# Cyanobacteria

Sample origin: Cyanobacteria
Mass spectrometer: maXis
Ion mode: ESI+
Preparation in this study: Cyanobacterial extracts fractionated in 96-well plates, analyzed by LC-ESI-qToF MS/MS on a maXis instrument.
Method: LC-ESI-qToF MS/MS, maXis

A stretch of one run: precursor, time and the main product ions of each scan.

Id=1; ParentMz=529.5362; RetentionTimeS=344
150.0350 <162>
153.0545 <214>
160.1188 <162>
177.1307 <136>
183.0344 <136>
218.1429 <140>
244.1151 <136>
265.0845 <162>
288.9370 <149>
302.1712 <152>
303.1476 <136>
311.0488 <175>
329.1389 <159>
348.1749 <152>
358.2355 <201>
359.2400 <211>
365.1513 <185>
374.1761 <230>
376.1764 <159>
402.2178 <999>
403.2154 <208>
405.2404 <208>
429.2278 <311>
431.2410 <140>
446.1356 <175>
455.2327 <143>
461.7233 <178>
467.2597 <191>
472.3017 <136>
487.2167 <827>
488.2176 <357>
489.2267 <603>
495.7819 <143>
507.2428 <159>
526.2906 <175>
527.2936 <162>
$$$$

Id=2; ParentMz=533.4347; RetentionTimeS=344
133.0639 <88>
161.0694 <93>
218.1496 <194>
220.0573 <84>
232.0802 <82>
245.1555 <101>
246.1611 <70>
256.1419 <82>
295.1494 <79>
318.1318 <78>
318.2063 <81>
323.1409 <93>
348.1653 <265>
349.1716 <121>
372.1988 <113>
374.1768 <85>
391.0553 <82>
402.2158 <458>
403.2208 <296>
418.1942 <102>
421.7199 <74>
428.1741 <71>
429.2267 <85>
432.1090 <76>
433.9516 <73>
446.1827 <155>
471.2325 <84>
471.4583 <76>
472.2276 <91>
487.2145 <372>
488.2124 <98>
489.2313 <261>
490.2349 <182>
491.2156 <110>
530.8092 <76>
531.2039 <999>
$$$$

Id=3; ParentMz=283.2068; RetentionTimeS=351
125.0987 <122>
147.0136 <132>
147.0812 <143>
163.0020 <145>
166.0305 <130>
172.0043 <119>
181.0088 <119>
190.0045 <122>
197.0714 <119>
199.0653 <145>
201.1623 <122>
209.0672 <117>
215.1440 <117>
225.1488 <145>
226.0484 <122>
242.0955 <127>
243.0841 <119>
243.1369 <174>
243.1741 <151>
246.0559 <132>
251.1919 <119>
253.9811 <127>
255.1081 <140>
259.0706 <117>
263.1960 <122>
265.2131 <153>
266.0973 <138>
269.1007 <265>
274.0872 <999>
275.0963 <161>
276.1049 <119>
280.1334 <127>
281.2587 <125>
$$$$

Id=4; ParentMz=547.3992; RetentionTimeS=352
217.1068 <826>
249.1588 <826>
271.1840 <864>
295.1427 <960>
296.1897 <845>
304.0351 <672>
321.0025 <730>
327.1133 <730>
368.1042 <999>
375.1429 <692>
420.2627 <749>
437.2660 <845>
467.3157 <711>
479.2632 <788>
545.3006 <538>
$$$$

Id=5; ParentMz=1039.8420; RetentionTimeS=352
531.2059 <999>
532.2085 <278>
533.2060 <117>
534.2061 <49>
$$$$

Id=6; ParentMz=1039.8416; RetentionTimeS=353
531.2069 <999>
532.2097 <321>
533.2053 <117>
534.2067 <44>
$$$$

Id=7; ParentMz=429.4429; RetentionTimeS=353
141.1244 <531>
145.1019 <641>
147.1151 <518>
153.0456 <543>
161.1327 <678>
192.0343 <506>
202.0468 <456>
211.1469 <493>
216.1288 <444>
217.1216 <518>
221.9063 <444>
226.9473 <531>
229.0802 <580>
251.0849 <506>
267.1005 <555>
274.0925 <481>
282.0585 <567>
283.0881 <999>
284.0906 <580>
290.0952 <543>
290.1736 <333>
290.2206 <641>
293.0273 <432>
293.0681 <444>
302.6768 <518>
344.9706 <493>
349.1111 <753>
352.1216 <641>
355.1488 <567>
358.1889 <456>
382.1279 <506>
386.2107 <567>
386.6572 <444>
427.2429 <321>
$$$$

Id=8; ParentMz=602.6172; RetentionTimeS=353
210.1473 <475>
211.0915 <137>
211.1460 <150>
220.1698 <112>
224.1645 <455>
249.1275 <109>
262.1391 <486>
282.1487 <109>
317.1321 <125>
319.0734 <117>
328.1292 <122>
334.2089 <117>
335.2355 <114>
348.1192 <112>
362.1931 <150>
363.1990 <147>
365.1552 <354>
376.2123 <203>
383.2918 <150>
396.1165 <122>
410.0584 <109>
475.2816 <142>
476.2799 <147>
478.2782 <155>
487.2184 <244>
488.2171 <142>
489.2114 <191>
490.2641 <109>
525.1952 <117>
527.2401 <114>
531.2050 <999>
532.2095 <785>
533.2044 <343>
534.1979 <191>
544.5268 <130>
552.3881 <140>
$$$$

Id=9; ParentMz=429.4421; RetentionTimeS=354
107.9650 <489>
111.0341 <478>
111.0508 <574>
117.0729 <489>
125.0942 <659>
149.0549 <553>
185.0460 <606>
197.0189 <649>
209.8367 <457>
223.1654 <447>
226.9624 <563>
227.1933 <447>
228.1962 <447>
240.9798 <489>
247.0971 <457>
250.2160 <818>
262.9935 <489>
270.1307 <531>
273.0097 <510>
274.0816 <489>
280.3074 <489>
283.0966 <553>
290.1739 <999>
291.1658 <574>
296.1049 <595>
323.0996 <510>
347.0034 <468>
353.1612 <649>
355.1271 <478>
359.6562 <733>
361.2315 <468>
363.1818 <659>
369.1913 <447>
384.0605 <478>
386.1770 <691>
427.2436 <723>
$$$$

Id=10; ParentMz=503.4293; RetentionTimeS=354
97.0635 <196>
106.0590 <148>
121.1094 <161>
165.1256 <192>
210.0702 <151>
223.0139 <144>
229.0736 <134>
271.1586 <137>
273.1380 <179>
289.1781 <151>
290.0822 <137>
290.1466 <151>
302.1876 <161>
308.1007 <192>
308.3045 <134>
310.1415 <172>
321.0676 <151>
346.1477 <144>
363.8950 <161>
365.2057 <134>
371.1657 <165>
375.2257 <148>
380.3261 <179>
385.1961 <134>
388.2531 <374>
389.1545 <141>
390.2504 <134>
390.4666 <154>
414.3861 <148>
417.1857 <144>
428.9027 <141>
433.1660 <151>
436.9927 <151>
440.0428 <141>
500.2329 <158>
501.3267 <999>
$$$$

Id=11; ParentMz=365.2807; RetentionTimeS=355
111.1159 <507>
125.0141 <565>
145.1023 <912>
160.1193 <811>
169.0996 <550>
200.0046 <811>
212.9844 <507>
221.0865 <536>
247.1534 <695>
265.2150 <507>
272.1129 <579>
274.0892 <507>
281.1776 <521>
287.1447 <622>
305.1681 <550>
309.1926 <594>
317.2427 <594>
322.0775 <622>
324.6537 <507>
327.1905 <608>
331.1791 <695>
334.0750 <999>
335.1379 <521>
347.2629 <652>
350.1425 <724>
350.1984 <579>
363.2500 <796>
$$$$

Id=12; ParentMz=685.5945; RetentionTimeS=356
160.1320 <93>
211.1215 <93>
224.1667 <84>
238.0852 <98>
267.1506 <80>
293.1780 <93>
295.1130 <84>
365.1269 <102>
365.2112 <96>
383.1878 <109>
395.2628 <109>
399.0895 <88>
411.1644 <84>
415.1194 <80>
455.2448 <145>
493.2202 <245>
507.2372 <166>
511.2302 <111>
516.2654 <95>
535.1646 <80>
540.2280 <80>
581.2233 <80>
593.2767 <999>
594.2770 <495>
595.2796 <164>
613.3058 <91>
621.2675 <316>
621.3743 <93>
622.2718 <157>
640.2887 <105>
667.3130 <475>
667.4044 <107>
668.3165 <357>
669.3185 <130>
683.2549 <148>
683.4282 <123>
$$$$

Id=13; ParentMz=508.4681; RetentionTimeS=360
120.0838 <228>
127.0716 <445>
146.0915 <187>
166.0312 <356>
168.0456 <303>
182.0860 <198>
184.0404 <404>
185.0703 <221>
187.1116 <191>
196.1642 <397>
212.0881 <183>
223.0495 <172>
237.1014 <281>
285.1420 <202>
288.9718 <217>
308.1774 <180>
339.0947 <206>
355.9526 <172>
367.1935 <187>
367.2228 <210>
373.8965 <221>
378.2338 <258>
379.2405 <183>
381.9664 <588>
383.9627 <318>
399.6580 <206>
410.2811 <217>
427.2420 <337>
448.2426 <999>
449.2456 <378>
450.2552 <378>
482.3626 <187>
491.2201 <487>
505.3365 <868>
506.2418 <187>
506.3351 <225>
$$$$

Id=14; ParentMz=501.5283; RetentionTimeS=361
128.1100 <132>
159.1188 <115>
169.9987 <126>
175.1191 <121>
186.1304 <94>
207.0946 <182>
215.1126 <121>
218.0115 <101>
219.1765 <103>
226.1030 <96>
227.1094 <88>
250.1216 <109>
252.1397 <98>
282.0625 <90>
287.8330 <96>
306.0831 <96>
309.1192 <113>
309.1787 <96>
322.0733 <92>
332.1032 <92>
337.1481 <94>
355.1910 <90>
367.2354 <226>
374.2276 <113>
377.2269 <999>
378.2331 <109>
381.3233 <197>
388.2454 <126>
389.7672 <138>
426.3065 <98>
453.9468 <109>
462.3158 <113>
463.3230 <189>
466.2260 <94>
498.2940 <159>
499.2914 <113>
$$$$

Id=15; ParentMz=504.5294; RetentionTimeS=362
138.0941 <55>
162.1398 <55>
163.2032 <48>
164.0711 <57>
174.0253 <55>
184.0400 <54>
187.1142 <50>
196.1762 <60>
197.0523 <53>
212.9901 <69>
221.1781 <50>
228.0968 <48>
255.9643 <48>
261.1733 <51>
279.1025 <49>
288.9242 <48>
301.1525 <66>
311.2005 <48>
317.6750 <60>
331.1825 <48>
333.0500 <56>
351.1931 <49>
362.2152 <57>
367.1991 <50>
370.2805 <48>
377.2276 <999>
378.0940 <50>
378.1520 <51>
378.2319 <233>
383.3548 <63>
417.1537 <56>
426.2640 <156>
448.2420 <209>
448.2916 <48>
501.3255 <104>
502.3303 <86>
$$$$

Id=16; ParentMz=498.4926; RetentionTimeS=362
102.0886 <56>
145.0998 <82>
147.1153 <74>
158.9635 <55>
210.1133 <53>
211.1559 <58>
237.9836 <77>
247.1032 <56>
287.1276 <65>
307.1559 <56>
323.1638 <68>
337.1770 <55>
358.1725 <47>
374.2323 <105>
375.2555 <71>
380.3152 <999>
381.3185 <408>
382.3114 <94>
384.1383 <53>
384.2475 <65>
399.0930 <52>
416.2907 <169>
417.2870 <68>
418.2916 <102>
419.2730 <58>
438.1953 <61>
451.3255 <68>
462.3168 <466>
463.3177 <278>
466.2141 <47>
467.8288 <58>
496.2796 <71>
$$$$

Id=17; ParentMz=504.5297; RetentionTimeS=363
142.1216 <88>
157.0946 <73>
170.1180 <73>
184.0412 <144>
207.0956 <123>
208.0993 <113>
225.1120 <81>
232.0932 <73>
244.0941 <101>
249.2726 <93>
250.2222 <76>
265.1178 <74>
269.0500 <78>
281.1108 <78>
325.2025 <79>
333.1628 <88>
347.6894 <79>
371.2385 <81>
374.2262 <83>
377.2281 <999>
378.2325 <311>
379.2674 <78>
380.3028 <81>
413.2122 <86>
414.2119 <93>
423.1446 <96>
429.1540 <85>
430.9986 <74>
433.7376 <88>
445.2926 <78>
448.2439 <120>
458.1018 <100>
463.3167 <157>
476.3208 <74>
493.7608 <78>
501.3223 <118>
$$$$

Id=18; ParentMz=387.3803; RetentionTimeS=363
117.0686 <154>
119.0989 <189>
126.0173 <175>
135.0549 <172>
144.0973 <147>
145.0136 <172>
194.9353 <133>
198.9507 <179>
207.0987 <137>
239.1362 <140>
251.1327 <151>
264.0852 <168>
267.1140 <137>
270.1078 <168>
275.8577 <154>
284.9471 <130>
286.1172 <130>
288.1300 <165>
309.2034 <578>
324.1018 <140>
325.1594 <172>
330.3359 <140>
332.0741 <140>
333.0974 <175>
349.1788 <161>
351.2469 <999>
352.2445 <109>
353.2546 <165>
357.1699 <147>
367.2696 <158>
385.2075 <365>
385.8446 <126>
$$$$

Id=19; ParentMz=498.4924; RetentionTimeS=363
76.0625 <84>
114.0611 <79>
147.1226 <69>
164.9159 <82>
192.1312 <79>
244.0910 <69>
268.1036 <85>
332.2191 <72>
336.1476 <74>
351.2119 <109>
360.1997 <69>
360.2488 <69>
375.2249 <77>
379.9730 <70>
380.3156 <999>
381.3171 <512>
382.3194 <87>
388.2325 <141>
394.0410 <77>
400.2786 <70>
401.1230 <67>
404.0455 <70>
416.3407 <85>
418.8781 <89>
420.3250 <89>
423.1159 <80>
441.2206 <77>
445.2086 <72>
450.0711 <72>
451.1440 <99>
462.3157 <323>
463.3164 <393>
464.3304 <115>
466.2194 <72>
479.1948 <69>
496.5615 <69>
$$$$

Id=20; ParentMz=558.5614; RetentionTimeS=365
108.9182 <333>
109.0969 <343>
117.0707 <381>
164.9313 <390>
184.0972 <371>
200.1600 <381>
202.8598 <362>
228.1567 <999>
229.0506 <399>
231.1695 <371>
243.1717 <381>
265.1016 <533>
305.1820 <418>
333.1120 <457>
344.3545 <381>
356.0877 <437>
357.2339 <333>
372.1823 <352>
381.1609 <333>
419.2529 <409>
431.9286 <428>
432.2057 <437>
452.2772 <571>
454.2915 <381>
462.8457 <362>
492.0865 <418>
498.3262 <381>
499.3408 <333>
514.3138 <371>
516.3283 <428>
523.9932 <504>
526.3462 <390>
528.9927 <381>
534.2596 <381>
543.7158 <352>
556.2731 <371>
$$$$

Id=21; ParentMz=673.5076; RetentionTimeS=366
181.1258 <92>
201.0160 <92>
229.1046 <107>
242.1765 <92>
264.2274 <132>
289.0560 <104>
357.4404 <102>
365.2092 <119>
371.2152 <90>
381.0984 <96>
383.1035 <109>
409.2178 <759>
410.2230 <182>
427.2245 <284>
433.7124 <98>
450.1721 <138>
471.2309 <123>
503.3035 <92>
511.2991 <90>
529.3113 <207>
530.3138 <159>
532.9813 <92>
536.6349 <92>
570.1510 <119>
592.1823 <100>
593.2387 <96>
609.2434 <679>
610.2450 <132>
611.2339 <665>
612.2310 <232>
614.2661 <96>
627.2521 <232>
629.2523 <111>
653.2910 <121>
671.2397 <999>
671.2977 <305>
$$$$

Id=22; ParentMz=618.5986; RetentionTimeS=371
59.9248 <333>
110.1009 <350>
184.0593 <333>
210.1434 <999>
211.1559 <470>
225.1715 <384>
231.1180 <367>
232.1272 <342>
242.1705 <325>
250.1120 <401>
258.1050 <325>
261.1283 <384>
264.1176 <376>
274.1682 <350>
286.1339 <367>
297.1432 <401>
351.1447 <333>
365.1828 <453>
367.2352 <350>
378.1585 <435>
379.1745 <819>
381.1961 <350>
420.1455 <342>
429.2199 <410>
479.2601 <342>
479.7481 <487>
493.2258 <333>
505.2704 <333>
506.2812 <325>
507.1636 <367>
528.1096 <333>
528.2925 <350>
537.7144 <376>
580.1151 <504>
615.3865 <384>
616.3220 <333>
$$$$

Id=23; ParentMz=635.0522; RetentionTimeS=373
100.1086 <184>
125.0572 <181>
157.0892 <88>
181.1234 <133>
189.1114 <289>
224.1646 <160>
225.1079 <118>
264.0880 <267>
282.1026 <109>
288.1134 <87>
309.6743 <834>
310.1747 <454>
310.6803 <184>
318.6839 <184>
319.1739 <126>
395.1847 <238>
409.1224 <90>
411.2094 <103>
412.2222 <100>
412.7323 <121>
491.2448 <237>
492.2568 <132>
502.7893 <214>
505.2579 <390>
506.2607 <274>
602.8001 <964>
603.3004 <350>
603.3823 <85>
603.6707 <88>
603.7987 <999>
604.3008 <536>
604.8054 <410>
605.2946 <126>
608.7968 <87>
618.3405 <249>
632.3818 <144>
$$$$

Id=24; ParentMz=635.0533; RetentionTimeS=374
100.1113 <145>
115.0728 <94>
145.0850 <105>
152.0703 <92>
189.1068 <102>
207.0948 <126>
210.1513 <123>
224.1620 <107>
264.0985 <153>
282.0987 <124>
309.6735 <999>
310.1741 <437>
310.6745 <207>
318.6789 <344>
319.1792 <194>
330.1878 <174>
395.1814 <165>
413.7385 <94>
487.5684 <95>
491.2406 <345>
492.2430 <136>
502.7860 <132>
505.2569 <255>
506.2648 <155>
602.8019 <624>
603.3018 <434>
603.7969 <570>
603.8846 <118>
604.2993 <896>
604.7997 <336>
605.2926 <126>
605.7784 <92>
617.7783 <95>
618.3478 <289>
619.3444 <161>
632.3884 <187>
$$$$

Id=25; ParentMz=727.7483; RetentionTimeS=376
145.0882 <588>
147.1108 <661>
153.0536 <823>
170.0846 <544>
182.1548 <750>
203.1351 <661>
216.0536 <544>
224.1776 <720>
269.0955 <617>
288.1104 <676>
319.0641 <588>
331.1653 <793>
367.2246 <603>
371.1587 <573>
373.1241 <573>
375.1948 <588>
383.1999 <632>
388.1157 <750>
411.2213 <573>
429.2497 <603>
449.1606 <558>
462.2603 <544>
491.2447 <720>
512.2962 <632>
543.1879 <588>
551.3246 <646>
562.2314 <632>
568.2963 <970>
592.2759 <705>
602.3854 <999>
628.1989 <558>
664.5432 <793>
667.2809 <881>
709.5585 <750>
725.2818 <837>
725.3176 <603>
$$$$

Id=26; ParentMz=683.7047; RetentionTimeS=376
145.0618 <320>
154.1164 <273>
171.0644 <267>
184.0381 <300>
198.1885 <273>
200.1021 <273>
210.1456 <286>
246.1195 <393>
288.1137 <286>
315.1593 <320>
317.1370 <286>
351.1583 <267>
362.1795 <340>
367.1369 <320>
399.1973 <286>
400.2078 <300>
533.2308 <300>
559.3234 <380>
563.2935 <340>
581.2335 <313>
597.3259 <480>
602.3788 <626>
603.3201 <473>
605.2391 <286>
617.0227 <293>
621.2319 <286>
622.2443 <420>
623.2554 <400>
634.9697 <306>
639.2457 <273>
640.2958 <286>
649.2590 <293>
655.2755 <566>
665.1743 <273>
680.3231 <326>
681.3409 <999>
$$$$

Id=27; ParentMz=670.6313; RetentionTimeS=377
168.0717 <45>
191.1399 <40>
207.1049 <52>
224.1616 <44>
248.1215 <123>
255.8472 <55>
271.1755 <48>
322.0745 <41>
330.1594 <48>
344.1890 <41>
353.9700 <45>
362.1901 <151>
363.2007 <124>
377.2399 <65>
383.2233 <49>
409.2236 <104>
410.2188 <73>
417.2434 <44>
427.2361 <50>
432.2148 <49>
471.2214 <42>
475.2679 <70>
476.2992 <43>
601.3367 <43>
602.3767 <999>
603.3782 <306>
603.5023 <46>
603.7252 <47>
604.3846 <84>
609.2435 <152>
610.2400 <125>
610.2834 <58>
611.2324 <76>
623.2811 <44>
627.2465 <61>
667.3680 <48>
$$$$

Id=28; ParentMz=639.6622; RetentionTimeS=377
138.1272 <427>
189.1096 <372>
199.0943 <427>
210.1415 <409>
215.1071 <400>
230.0791 <436>
253.1174 <391>
294.2184 <445>
302.1382 <363>
319.1458 <436>
321.1609 <363>
328.2747 <409>
377.1630 <400>
397.1803 <536>
398.2000 <400>
411.2213 <427>
420.2239 <363>
420.7258 <363>
482.2759 <445>
506.1301 <372>
549.2055 <445>
563.2196 <627>
563.8509 <445>
565.2030 <372>
568.2489 <463>
569.1077 <409>
577.8755 <463>
579.2731 <418>
579.3737 <382>
597.2353 <400>
608.8108 <436>
619.3777 <445>
624.3795 <391>
635.4261 <382>
637.3708 <999>
637.4240 <400>
$$$$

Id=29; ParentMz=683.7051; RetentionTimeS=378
164.9163 <183>
182.1534 <142>
199.1140 <136>
210.1505 <179>
248.1257 <263>
308.1235 <152>
311.2189 <145>
331.2015 <139>
355.1729 <213>
359.1967 <142>
362.1859 <192>
366.1768 <149>
379.1792 <142>
399.1537 <139>
413.2657 <161>
424.1982 <170>
425.0510 <142>
519.3406 <142>
546.1741 <142>
559.3995 <155>
569.3168 <161>
602.3720 <347>
604.3367 <142>
607.2438 <229>
612.2723 <167>
618.3465 <167>
621.2512 <198>
622.2462 <204>
623.2415 <176>
635.3460 <145>
639.2651 <207>
643.3104 <158>
655.2755 <999>
678.3253 <158>
680.3157 <142>
681.3286 <152>
$$$$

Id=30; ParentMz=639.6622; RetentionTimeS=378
153.0586 <314>
165.1438 <265>
204.0807 <370>
210.1457 <293>
213.1243 <286>
224.0972 <273>
224.1628 <273>
258.1568 <300>
264.0891 <363>
265.1119 <314>
271.1231 <307>
279.1532 <300>
309.6763 <321>
337.2401 <273>
350.1917 <384>
373.2395 <314>
375.1294 <265>
398.1906 <273>
411.2094 <342>
441.1339 <265>
496.5514 <273>
508.2095 <293>
518.0762 <405>
520.2070 <314>
522.2104 <307>
522.2695 <293>
535.2961 <321>
553.3018 <370>
557.1757 <265>
566.1876 <370>
574.9854 <265>
598.2935 <286>
602.3865 <273>
617.2701 <286>
636.3607 <601>
637.3629 <999>
$$$$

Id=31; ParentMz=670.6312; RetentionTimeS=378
165.0186 <71>
194.9330 <64>
210.1442 <96>
211.1564 <98>
232.1296 <64>
247.1289 <68>
248.1181 <148>
249.1272 <61>
297.1542 <81>
309.1513 <71>
310.6751 <80>
327.2337 <63>
332.9565 <68>
335.2224 <73>
349.2019 <68>
350.1917 <78>
357.1782 <75>
362.1931 <138>
409.2205 <131>
409.3835 <68>
433.2166 <94>
475.2715 <137>
505.6603 <66>
507.2007 <63>
591.2256 <73>
602.3743 <999>
603.3734 <268>
604.3829 <215>
609.2376 <71>
610.2263 <71>
611.2323 <117>
627.2549 <80>
628.2589 <80>
638.7310 <74>
651.2330 <109>
667.3676 <81>
$$$$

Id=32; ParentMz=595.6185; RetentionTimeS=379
127.0359 <211>
140.1127 <168>
167.0954 <152>
177.0257 <164>
180.0434 <148>
210.1473 <343>
214.1160 <180>
220.9272 <144>
224.1599 <999>
225.1678 <191>
226.1512 <207>
226.9809 <148>
239.0606 <218>
248.1214 <148>
251.1994 <144>
264.0890 <168>
281.1180 <148>
289.1177 <144>
302.1244 <172>
324.1813 <187>
333.1744 <156>
337.1048 <199>
353.2105 <180>
357.1668 <152>
361.0469 <183>
362.1859 <222>
369.1038 <152>
371.2239 <172>
399.2610 <195>
403.2108 <203>
422.1596 <152>
479.0434 <176>
497.2166 <152>
510.2674 <168>
593.0835 <211>
593.1915 <156>
$$$$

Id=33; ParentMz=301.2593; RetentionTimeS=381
71.0747 <466>
85.9952 <418>
103.9996 <418>
109.0992 <466>
115.0431 <390>
119.0828 <381>
129.0659 <999>
131.0889 <418>
140.1010 <409>
141.0706 <495>
144.0857 <476>
145.1010 <466>
156.0816 <495>
157.0961 <457>
167.0363 <418>
168.0898 <371>
171.1159 <361>
171.9034 <371>
175.1537 <381>
183.1114 <485>
201.1210 <418>
205.1182 <418>
209.1229 <409>
209.1886 <466>
210.1312 <399>
213.1214 <361>
220.1382 <399>
221.2349 <447>
223.8560 <361>
225.1638 <399>
241.1966 <399>
245.0676 <371>
257.9778 <361>
267.2067 <780>
284.2059 <399>
285.2232 <371>
$$$$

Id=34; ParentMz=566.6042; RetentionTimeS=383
90.0893 <184>
98.0611 <228>
100.0644 <184>
131.0844 <180>
139.0877 <200>
166.1220 <212>
200.1610 <260>
208.1342 <348>
210.1512 <280>
212.1230 <595>
213.1300 <220>
224.1567 <300>
226.1446 <348>
260.1876 <244>
294.9448 <184>
297.2164 <328>
310.1771 <220>
317.3603 <180>
323.2325 <248>
324.2339 <296>
325.2104 <180>
362.9383 <232>
407.2889 <863>
408.2901 <252>
416.9467 <188>
435.2839 <999>
436.2856 <200>
438.0423 <184>
441.2466 <184>
443.8628 <212>
453.2915 <288>
487.4021 <184>
494.0005 <180>
496.0148 <180>
532.0230 <228>
564.3585 <276>
$$$$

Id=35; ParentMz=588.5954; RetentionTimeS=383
166.1274 <83>
182.1158 <69>
182.1507 <65>
199.0887 <80>
201.1999 <68>
206.0695 <68>
210.1465 <105>
218.0764 <72>
219.9345 <75>
226.1362 <80>
230.1093 <65>
248.1226 <388>
249.1297 <171>
250.1368 <90>
268.1505 <170>
277.1553 <68>
310.1606 <94>
325.1062 <70>
362.1911 <805>
363.1293 <87>
363.2026 <210>
363.2506 <75>
364.1898 <69>
405.2270 <98>
406.2411 <66>
422.1963 <84>
433.2306 <99>
434.2296 <65>
434.8207 <66>
449.1310 <79>
475.2771 <999>
476.2773 <257>
477.2698 <83>
506.7838 <73>
585.3694 <72>
586.3278 <84>
$$$$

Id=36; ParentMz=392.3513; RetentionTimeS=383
98.9607 <728>
105.0676 <856>
133.0830 <714>
135.1176 <742>
146.1206 <542>
150.0334 <842>
152.8567 <557>
161.1308 <528>
206.0038 <571>
211.0725 <657>
216.7796 <528>
218.9117 <671>
226.0345 <600>
238.0210 <585>
238.8167 <999>
240.1223 <571>
271.0771 <514>
279.9882 <628>
280.1513 <528>
292.2966 <628>
300.2320 <642>
301.0497 <500>
309.6762 <614>
312.1567 <528>
313.1454 <628>
319.1493 <714>
324.1633 <714>
325.9175 <714>
326.2301 <500>
345.2345 <614>
354.1085 <528>
354.1385 <528>
363.1763 <742>
381.2082 <699>
390.1017 <500>
390.2157 <814>
$$$$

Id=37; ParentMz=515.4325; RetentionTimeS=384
131.0844 <148>
153.0536 <127>
170.0846 <160>
183.0864 <124>
192.1371 <121>
206.0740 <246>
214.9145 <130>
223.1360 <127>
243.9392 <157>
248.9370 <130>
259.1263 <127>
264.0696 <121>
290.1437 <121>
307.1218 <160>
317.0803 <133>
367.2360 <127>
378.9233 <130>
385.9576 <133>
386.0408 <139>
386.2308 <480>
386.3080 <169>
387.2330 <199>
408.1604 <240>
429.1612 <234>
436.1204 <160>
442.2837 <121>
452.2738 <240>
453.2874 <237>
454.1717 <121>
455.1646 <148>
471.1670 <124>
483.3296 <145>
487.2376 <151>
492.1447 <151>
512.2938 <898>
513.3238 <999>
$$$$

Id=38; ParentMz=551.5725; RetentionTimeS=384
75.0922 <213>
132.0383 <200>
165.1207 <213>
172.0668 <187>
178.1208 <221>
195.0940 <165>
201.9960 <313>
203.9872 <304>
204.0152 <191>
205.9861 <630>
224.1631 <239>
255.1030 <174>
281.1380 <230>
282.9626 <187>
290.1099 <200>
332.0312 <191>
355.6791 <221>
365.1797 <252>
385.0562 <169>
391.2075 <317>
392.2111 <182>
395.2948 <178>
399.1058 <187>
419.9180 <469>
420.9261 <769>
421.9194 <999>
423.9185 <382>
456.0692 <248>
465.2401 <165>
466.2475 <187>
474.3340 <165>
515.2491 <178>
522.6877 <226>
535.3281 <195>
549.2800 <161>
549.9657 <187>
$$$$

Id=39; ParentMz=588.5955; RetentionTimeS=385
144.1023 <61>
166.1162 <58>
211.1456 <122>
225.1669 <110>
226.0105 <60>
226.1449 <77>
231.1426 <67>
248.1228 <347>
249.1328 <62>
250.1398 <97>
252.1178 <61>
277.1684 <63>
291.2360 <61>
304.2238 <62>
310.1601 <70>
320.1488 <72>
328.8733 <60>
362.1920 <837>
363.1953 <174>
366.2130 <69>
394.3181 <67>
405.2367 <60>
433.2350 <110>
444.1836 <89>
446.1729 <61>
459.1636 <60>
475.2762 <999>
476.2782 <250>
477.2769 <58>
502.2822 <66>
510.6117 <80>
524.2855 <60>
550.7404 <76>
573.4059 <70>
574.3362 <57>
585.4046 <77>
$$$$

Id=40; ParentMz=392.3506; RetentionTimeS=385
113.0604 <590>
149.0217 <999>
159.0135 <579>
179.9605 <488>
185.0977 <420>
191.8475 <409>
209.1170 <533>
215.1215 <488>
216.1003 <431>
221.1075 <454>
222.0939 <465>
239.0535 <500>
246.1287 <771>
253.1116 <636>
288.1541 <397>
293.1986 <511>
295.1610 <500>
301.0717 <488>
319.1527 <579>
321.0574 <477>
327.1219 <556>
334.1446 <567>
344.7391 <522>
352.8065 <522>
366.9308 <567>
370.1663 <442>
392.3474 <511>
$$$$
